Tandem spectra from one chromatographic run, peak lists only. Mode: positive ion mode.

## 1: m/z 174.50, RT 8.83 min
70.0657 51
84.0813 45
91.0551 39
93.0689 49
135.0444 81
135.1105 42
149.0234 100
157.0956 59
162.1128 84
163.0378 41

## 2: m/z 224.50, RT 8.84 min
77.0390 31
120.0805 38
130.0351 28
141.0089 41
149.0236 100
159.0677 45
165.0546 35
201.0461 35
205.1599 73
219.0583 71

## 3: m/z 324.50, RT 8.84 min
89.0606 86
133.0865 100
177.1123 61
197.9291 17
283.1084 21
301.1473 22
317.1186 18
318.1984 52
318.6993 26
321.1437 18

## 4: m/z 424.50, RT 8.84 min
89.0602 77
133.0857 100
177.1135 43
399.2567 85
400.2602 42
401.2024 60
402.2067 43
409.1811 51
413.2482 73
421.2425 79

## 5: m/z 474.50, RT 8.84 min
89.0590 39
133.0851 83
283.1744 31
341.0193 100
429.0892 61
445.1184 93
446.1186 36
447.1164 35
457.2617 44
459.2795 43

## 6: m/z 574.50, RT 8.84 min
89.0581 37
133.0839 67
547.3322 34
553.8359 35
560.3319 39
562.3376 57
564.3549 100
565.2855 35
569.2901 38
572.3633 40

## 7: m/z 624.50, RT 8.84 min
355.0695 45
591.3560 49
604.3620 50
606.3438 31
608.3885 100
609.3837 30
610.1871 56
612.1809 27
613.3400 64
622.3666 29

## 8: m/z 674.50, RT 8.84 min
120.0820 73
253.1212 82
610.7512 43
611.2501 42
635.3871 37
652.4156 100
653.4188 39
663.2723 84
663.7733 73
664.2758 45

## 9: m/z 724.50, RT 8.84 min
701.3959 15
702.3978 5
713.3380 13
714.3426 4
717.3696 100
718.3742 31
719.3851 22
720.3987 7

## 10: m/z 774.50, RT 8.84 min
752.4621 6
757.3625 100
758.3647 38
759.3632 17
760.3732 5
761.4684 5
763.4348 32
764.4455 14
765.4333 8
766.4609 5

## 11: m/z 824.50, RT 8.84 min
801.3893 100
802.3947 41
803.3942 21
804.3930 7
808.4948 5

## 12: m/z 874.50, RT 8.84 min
841.5225 73
850.0251 96
850.5369 96
856.5120 69
862.5274 66
863.5280 72
869.5112 79
871.5360 66
872.5437 100
872.8757 70

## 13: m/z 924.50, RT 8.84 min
904.4969 53
905.5468 84
907.4509 55
909.5624 65
910.2312 55
914.8978 77
915.2281 81
915.5591 100
915.8962 71
919.5613 61

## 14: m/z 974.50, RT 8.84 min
951.4774 19
951.9169 11
952.2527 12
952.5805 15
952.9194 11
957.5626 10
964.4651 13
965.4485 11
971.3788 100
972.3826 59

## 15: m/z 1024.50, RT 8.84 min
1001.5544 26
1002.5812 27
1009.3210 72
1010.3339 37
1011.3237 23
1015.3968 25
1016.5743 27
1018.5987 100
1019.6006 73
1020.6122 36

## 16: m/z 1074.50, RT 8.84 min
1053.2720 40
1053.5090 33
1063.0194 49
1063.2710 85
1063.5292 97
1063.7745 100
1064.0278 63
1064.2773 33
1067.5829 25
1070.4510 29

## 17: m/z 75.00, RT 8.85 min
50.0167 6
53.0010 10
55.0552 5
59.0497 100
60.0809 8
61.0406 11
69.0441 13
70.0641 11
72.0455 5
72.0795 5

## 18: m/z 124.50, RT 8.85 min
58.0659 75
59.0494 36
59.0737 31
65.0396 29
70.0659 15
72.0811 15
73.0652 17
118.0880 100
121.0323 25
122.0953 18

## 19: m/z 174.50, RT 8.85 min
70.0649 30
91.0556 26
103.0405 32
107.0492 39
135.0459 56
149.0235 52
157.0952 34
158.0953 27
162.1147 100
163.0414 28

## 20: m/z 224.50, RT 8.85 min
129.0655 28
130.0316 27
141.0071 33
149.0219 100
165.0539 31
193.0866 34
201.0458 50
205.1571 93
219.0546 60
220.1768 35

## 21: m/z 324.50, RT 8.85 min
89.0607 87
133.0865 100
177.1102 58
241.1003 25
280.1112 17
283.1126 25
301.1353 31
315.1356 21
318.1970 56
318.6930 20

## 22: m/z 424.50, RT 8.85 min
89.0590 74
133.0859 90
399.2586 81
401.1976 96
404.2392 54
409.1804 50
413.2438 76
415.2464 66
421.2394 100
422.2405 54

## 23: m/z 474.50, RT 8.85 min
89.0586 63
133.0855 100
177.1129 45
341.0185 91
342.0200 39
429.0872 45
445.1239 77
453.2132 43
457.2678 51
459.2793 44

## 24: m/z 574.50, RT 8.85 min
89.0592 34
133.0859 49
547.3370 35
560.3359 39
562.3412 41
563.3574 42
564.3619 100
565.2546 45
567.2655 42
569.3152 37

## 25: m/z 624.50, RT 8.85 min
355.0721 37
591.3583 38
604.3649 42
606.3457 28
608.3851 100
609.3859 38
610.1822 55
611.1857 38
612.1853 27
613.3456 43

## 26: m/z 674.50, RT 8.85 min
120.0818 80
253.1209 100
610.7512 51
611.2496 54
652.4150 99
653.4184 41
657.3675 41
663.2725 86
663.7727 77
664.2756 43

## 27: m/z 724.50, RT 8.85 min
701.3937 19
702.3967 7
713.3362 13
714.3459 4
717.3676 100
718.3714 36
719.3762 24
720.3951 8

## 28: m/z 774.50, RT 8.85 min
751.4564 6
752.4645 6
757.3611 100
758.3655 38
759.3621 18
761.4131 16
763.4315 38
764.4434 17
765.4414 9
766.4687 8

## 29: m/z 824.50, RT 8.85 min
794.4981 3
801.3884 100
802.3923 40
803.3940 20
804.1630 3
804.3910 7
804.4802 3
808.4815 5
821.5042 3

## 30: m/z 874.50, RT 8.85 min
850.5153 55
856.5236 32
857.3260 100
858.3331 45
858.5286 33
863.5253 36
868.4910 90
869.5128 48
872.5322 57
872.8737 48

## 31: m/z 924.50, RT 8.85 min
905.5333 75
909.5567 85
909.8852 99
910.2319 53
910.5536 61
913.5417 49
914.8912 75
915.2233 89
915.5599 100
915.8884 65

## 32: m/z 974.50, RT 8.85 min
806.2870 9
951.4791 19
951.9196 14
952.2472 12
952.5750 15
957.5640 10
964.4518 9
965.4466 10
971.3741 100
972.3778 58

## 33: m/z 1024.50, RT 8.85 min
989.2673 31
1001.5745 21
1002.5712 19
1009.3246 45
1010.3202 33
1017.6217 18
1018.6011 100
1019.6078 41
1020.6179 23
1021.2918 18

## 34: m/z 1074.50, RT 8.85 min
1053.0281 23
1053.2720 33
1053.5320 30
1063.0184 43
1063.2797 80
1063.5278 100
1063.7799 99
1064.0286 51
1064.2859 39
1070.4506 23

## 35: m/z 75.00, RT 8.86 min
53.0016 11
53.0392 6
55.0533 6
59.0508 100
60.0475 13
60.0797 10
61.0375 23
69.0446 25
72.0445 8
72.0806 13

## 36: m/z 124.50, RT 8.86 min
58.0648 45
59.0482 19
59.0700 17
65.0381 22
70.0639 16
73.0636 25
118.0853 100
119.0898 12
121.0272 14
122.0929 15

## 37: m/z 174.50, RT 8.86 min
73.0639 34
133.0996 21
135.0439 35
135.1099 26
149.0217 81
157.0925 56
158.0931 23
161.0971 31
162.1118 100
163.0374 31

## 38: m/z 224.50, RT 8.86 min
120.0824 25
149.0226 100
159.0647 31
165.0549 33
179.0701 53
193.0866 55
201.0467 34
205.1593 63
219.0571 58
220.1806 26

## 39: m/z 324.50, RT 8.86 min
89.0605 78
133.0875 100
177.1145 67
199.1688 24
283.1815 24
301.1418 64
303.1173 24
309.1975 26
318.1987 63
318.6985 32

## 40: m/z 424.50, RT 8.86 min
89.0584 48
133.0856 99
177.1110 55
185.1162 100
399.2581 57
401.1966 68
409.1852 43
413.2470 49
415.2613 49
421.2446 85

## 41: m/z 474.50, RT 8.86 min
89.0592 55
133.0865 82
341.0171 100
429.0907 65
445.1159 99
446.1187 51
447.1173 39
453.2090 39
457.2671 42
459.2854 43

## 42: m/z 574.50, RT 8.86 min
133.0865 76
543.3020 48
547.3356 46
551.2470 53
553.8324 58
560.3217 45
562.3487 65
564.3579 100
565.2721 45
571.2484 46

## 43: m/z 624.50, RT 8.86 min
355.0714 40
587.3308 20
591.3598 27
604.3555 43
608.3868 100
609.3823 37
610.1861 55
611.1871 40
612.1898 36
613.3524 31

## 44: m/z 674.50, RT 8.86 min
120.0812 63
253.1195 73
611.2491 41
635.3885 33
652.4121 100
653.4144 43
657.3665 32
663.2700 82
663.7710 67
664.2745 36

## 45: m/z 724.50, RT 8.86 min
701.3995 15
702.3998 7
713.3421 12
714.3460 5
717.3704 100
718.3745 35
719.3860 23
720.3875 8
721.3929 3

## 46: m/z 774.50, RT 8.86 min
752.4591 7
757.3652 100
758.3675 37
759.3716 18
760.3730 7
761.3946 33
762.3990 13
763.4315 30
764.4458 14
765.4487 9

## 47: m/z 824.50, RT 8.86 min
801.3907 100
802.3939 39
803.3936 21
804.1644 4
804.4003 6
808.4932 4

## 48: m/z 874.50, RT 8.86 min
850.5269 28
857.3343 100
858.3339 42
859.3538 17
863.5265 16
868.5082 46
869.5073 21
871.5396 16
872.5372 32
872.8710 23

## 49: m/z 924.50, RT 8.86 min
905.5267 86
906.5459 52
909.5548 52
909.8911 43
910.2310 48
910.5458 60
914.8862 73
915.2245 100
915.5637 100
919.5640 50

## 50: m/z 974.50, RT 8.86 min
951.4789 20
951.9147 14
952.2527 14
952.5851 22
953.5356 11
957.5809 10
959.5724 8
964.4485 12
971.3822 100
972.3793 64

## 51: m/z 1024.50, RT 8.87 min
989.2795 29
989.6092 50
1001.5792 50
1009.3300 75
1010.3156 43
1014.5746 41
1017.6227 31
1018.6090 100
1019.6070 74
1020.6199 35

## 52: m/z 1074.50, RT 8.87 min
1053.0121 27
1053.2792 24
1053.5150 33
1063.0225 50
1063.2705 85
1063.5273 100
1063.7791 72
1064.0266 48
1064.2770 39
1064.5385 28

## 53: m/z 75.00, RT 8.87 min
53.0008 11
53.0400 9
55.0542 6
56.0502 9
59.0500 100
60.0505 10
61.0374 16
69.0437 16
70.0651 12
72.0775 14

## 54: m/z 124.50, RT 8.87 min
55.0534 13
58.0647 66
59.0485 20
59.0724 21
65.0377 20
70.0635 15
73.0640 25
118.0848 100
121.0256 20
122.0950 14

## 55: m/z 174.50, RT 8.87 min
59.0484 37
70.0640 49
93.0684 34
103.0409 32
105.0708 39
117.0653 39
149.0218 69
160.1038 35
162.1125 100
163.1172 41

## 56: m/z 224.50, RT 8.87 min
91.0549 29
141.0051 36
149.0239 73
165.0561 44
179.0707 95
193.0871 100
205.1580 90
219.0592 45
220.1843 40
222.1145 26

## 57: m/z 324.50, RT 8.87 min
89.0607 84
133.0864 100
177.1127 46
187.0974 29
197.9236 22
221.1383 22
283.1049 29
301.1364 52
303.1207 25
318.1969 63

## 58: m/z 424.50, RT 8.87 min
89.0597 68
133.0854 100
177.1140 31
185.1153 28
221.0861 31
401.1933 30
403.1829 42
409.1856 37
415.2606 29
421.2375 55

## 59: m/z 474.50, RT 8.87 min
89.0606 68
133.0872 89
341.0197 100
429.0941 82
443.2916 58
445.1198 71
446.1228 40
453.2099 35
457.2701 38
459.2819 42

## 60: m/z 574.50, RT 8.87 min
133.0852 64
545.3173 37
553.8307 70
554.3315 47
560.3266 34
561.3010 41
562.3427 65
562.8505 38
564.3568 100
569.3182 33

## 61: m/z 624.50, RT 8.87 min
133.0856 29
355.0676 55
591.3559 44
604.3631 78
606.3439 43
608.3854 100
609.3892 40
610.1844 64
611.1838 37
613.3387 40

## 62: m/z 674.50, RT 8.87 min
120.0813 78
253.1201 81
610.7515 43
611.2498 38
652.4144 100
653.4170 41
657.3703 38
663.2711 91
663.7720 77
664.2745 41

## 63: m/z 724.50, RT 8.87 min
133.0875 3
701.3973 16
702.4034 6
713.3373 13
714.3412 4
717.3704 100
718.3743 36
719.3844 22
720.3926 7
721.4075 4

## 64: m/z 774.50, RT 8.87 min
752.4712 6
757.3636 77
758.3688 28
759.3713 15
761.3954 100
762.3976 39
763.4232 37
764.4332 18
765.4445 7
766.4682 5

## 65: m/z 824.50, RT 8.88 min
794.5027 4
801.3867 100
802.3925 41
803.3916 17
803.4810 4
804.1617 4
804.3848 6
804.4863 3
806.4811 3
808.4877 4

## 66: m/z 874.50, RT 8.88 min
692.2526 17
850.5196 18
857.3316 100
858.3344 53
859.3373 16
862.5298 11
868.5045 31
869.5191 18
872.5245 18
872.8755 13

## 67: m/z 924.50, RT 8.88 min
905.5519 56
906.5528 43
909.5568 51
909.8994 61
910.2301 65
910.5529 45
914.5573 48
914.8980 49
915.2283 100
915.5542 85

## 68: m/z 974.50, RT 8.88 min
806.3043 9
951.4644 20
951.9205 9
952.2483 13
952.5797 14
952.9199 15
957.5598 9
964.4515 10
971.3788 100
972.3790 71

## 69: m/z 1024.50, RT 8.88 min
1001.5766 38
1002.5897 29
1004.5896 25
1009.3274 75
1010.3389 35
1018.6094 100
1019.6120 60
1020.5980 26
1021.6023 26
1022.2480 30

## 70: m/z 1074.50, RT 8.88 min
1053.2659 46
1053.5016 45
1062.6211 70
1063.0182 44
1063.2739 89
1063.5270 100
1063.7762 90
1064.0270 51
1067.5767 54
1068.5775 38

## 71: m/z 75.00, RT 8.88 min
53.0010 10
53.0377 8
55.0528 4
58.0267 4
59.0500 100
60.0497 15
61.0406 8
69.0450 15
70.0659 17
72.0794 4

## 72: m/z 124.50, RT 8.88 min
55.0527 12
58.0640 76
59.0476 19
59.0712 17
65.0373 23
70.0636 13
73.0646 26
114.0890 11
118.0847 100
121.0278 10

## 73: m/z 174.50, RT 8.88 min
120.0822 26
130.0851 27
135.0450 24
135.1011 27
149.0248 77
157.0988 42
162.1128 100
163.0397 35
163.1228 25
172.1133 21

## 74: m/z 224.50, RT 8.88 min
91.0547 30
141.0065 33
149.0237 100
165.0559 48
179.0707 96
193.0845 88
201.0470 32
205.1573 69
219.0557 39
220.1807 35

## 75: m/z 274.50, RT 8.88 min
149.0229 100
150.0243 14
193.0860 5
205.0866 9
239.0916 12
260.1854 4
270.2774 3

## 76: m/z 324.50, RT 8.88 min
89.0600 79
133.0865 81
175.1004 24
177.1113 48
221.1356 28
256.0885 25
289.1551 25
301.1403 45
315.1345 26
318.1979 100

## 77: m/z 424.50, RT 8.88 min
89.0602 60
133.0863 100
177.1106 34
399.2614 68
401.1989 41
409.1933 38
413.2450 39
415.2550 49
420.1771 32
421.2453 90

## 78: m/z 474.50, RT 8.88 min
89.0604 46
133.0857 77
147.0668 35
177.1138 33
341.0190 76
429.0899 58
443.2853 49
445.1225 100
446.1271 44
457.2686 39

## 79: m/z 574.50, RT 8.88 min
89.0583 28
133.0844 42
545.3148 32
553.2266 25
553.8281 44
554.3289 28
562.3427 49
564.3460 100
565.2393 29
569.2996 33

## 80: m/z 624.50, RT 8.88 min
133.0856 30
355.0723 49
591.3580 27
604.3605 68
606.3422 34
608.3826 100
609.3852 25
610.1831 75
611.1708 55
612.1810 36

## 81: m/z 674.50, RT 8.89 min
120.0813 83
133.0867 42
253.1198 77
610.7508 34
611.2490 44
635.3875 36
652.4135 100
653.4218 37
663.2734 79
663.7727 72

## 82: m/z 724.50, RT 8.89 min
133.0869 5
177.1134 4
701.3978 16
702.3985 6
713.3376 11
714.3494 4
717.3699 100
718.3733 36
719.3851 25
720.3853 8

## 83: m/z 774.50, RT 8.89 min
757.3632 34
758.3636 11
759.3679 6
761.3929 100
762.3997 38
763.4067 27
764.4205 10
765.4333 4

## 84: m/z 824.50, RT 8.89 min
794.5013 4
798.4955 4
801.3878 100
802.3912 39
803.3888 20
803.8265 4
804.3936 7
807.4816 4
808.4884 6
821.5036 4

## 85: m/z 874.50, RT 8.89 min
692.2488 18
857.3383 100
858.3414 50
859.3354 20
863.2079 14
863.5314 16
868.5195 27
869.5097 14
872.5414 20
872.8721 15

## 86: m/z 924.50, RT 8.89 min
905.5315 67
909.5636 67
909.8998 64
910.2365 53
910.5638 53
913.5522 50
914.5634 50
914.8934 59
915.2313 100
915.5676 93

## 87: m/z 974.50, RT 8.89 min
951.4697 17
951.9175 16
952.2541 20
952.5864 16
956.5895 10
956.9146 9
957.5797 9
959.5766 9
971.3779 100
972.3749 65

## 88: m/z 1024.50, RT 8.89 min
988.9364 41
989.2759 57
989.6078 51
990.2791 32
1002.5925 36
1009.3196 65
1010.3267 63
1017.6073 35
1018.5950 100
1019.6050 59

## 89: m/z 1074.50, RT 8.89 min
1053.5179 42
1062.6399 72
1063.0203 47
1063.2784 100
1063.5253 93
1063.7792 75
1064.0300 75
1064.2855 50
1067.5763 80
1068.5881 46

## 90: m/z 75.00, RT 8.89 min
50.0148 5
53.0025 13
53.0398 7
55.0554 5
56.0501 4
59.0504 100
61.0373 33
69.0438 20
70.0646 7
72.0805 6

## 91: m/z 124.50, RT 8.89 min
58.0658 64
59.0506 18
59.0723 22
65.0389 18
72.0823 14
73.0654 22
91.0532 11
118.0874 100
119.0920 14
121.0301 11

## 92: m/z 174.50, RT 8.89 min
79.0540 22
105.0676 20
117.0608 29
135.0441 39
149.0246 74
150.0265 30
157.0970 43
158.0919 26
162.1126 100
163.0391 30

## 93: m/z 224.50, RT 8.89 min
141.0056 31
149.0215 81
159.0676 34
165.0546 48
179.0686 68
193.0844 100
201.0466 21
205.1580 68
219.0565 47
221.0813 29

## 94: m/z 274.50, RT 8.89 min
121.0276 4
149.0229 100
150.0261 11
179.0674 3
193.0842 4
205.0866 6
239.0890 12
260.1834 4
271.1853 4

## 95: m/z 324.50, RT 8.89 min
89.0577 78
133.0843 100
177.1104 75
221.1347 27
275.1317 28
283.1099 32
301.1356 66
317.1107 42
318.1921 59
319.1336 28

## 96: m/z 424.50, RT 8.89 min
89.0590 61
133.0854 100
149.0215 39
177.1129 36
377.2099 35
399.2560 53
401.1995 72
413.2430 60
415.2566 64
421.2350 67

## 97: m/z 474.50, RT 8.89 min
133.0841 69
221.0839 35
341.0175 100
342.0164 40
429.0867 59
443.2822 43
445.1185 97
446.1179 50
453.2031 34
457.2610 38

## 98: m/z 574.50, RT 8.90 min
133.0844 78
177.1098 52
542.2817 42
545.3183 54
547.3324 51
553.8290 46
554.3332 63
560.3251 52
562.3401 74
564.3542 100

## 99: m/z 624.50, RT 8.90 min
355.0713 47
591.3597 38
604.3663 51
606.3675 38
608.3855 100
609.3786 39
610.1868 67
611.1891 33
612.1848 30
613.3372 29

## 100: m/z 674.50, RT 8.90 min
120.0810 68
133.0867 41
253.1191 60
610.7524 36
611.2483 40
652.4145 100
653.4191 41
663.2712 86
663.7722 79
664.2767 42

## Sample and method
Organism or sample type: Homo sapiens
Mass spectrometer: TripleTOF 5600+
Method: SWATH positive mode
Material: serum
Clinical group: NASH with hepatocellular carcinoma
Data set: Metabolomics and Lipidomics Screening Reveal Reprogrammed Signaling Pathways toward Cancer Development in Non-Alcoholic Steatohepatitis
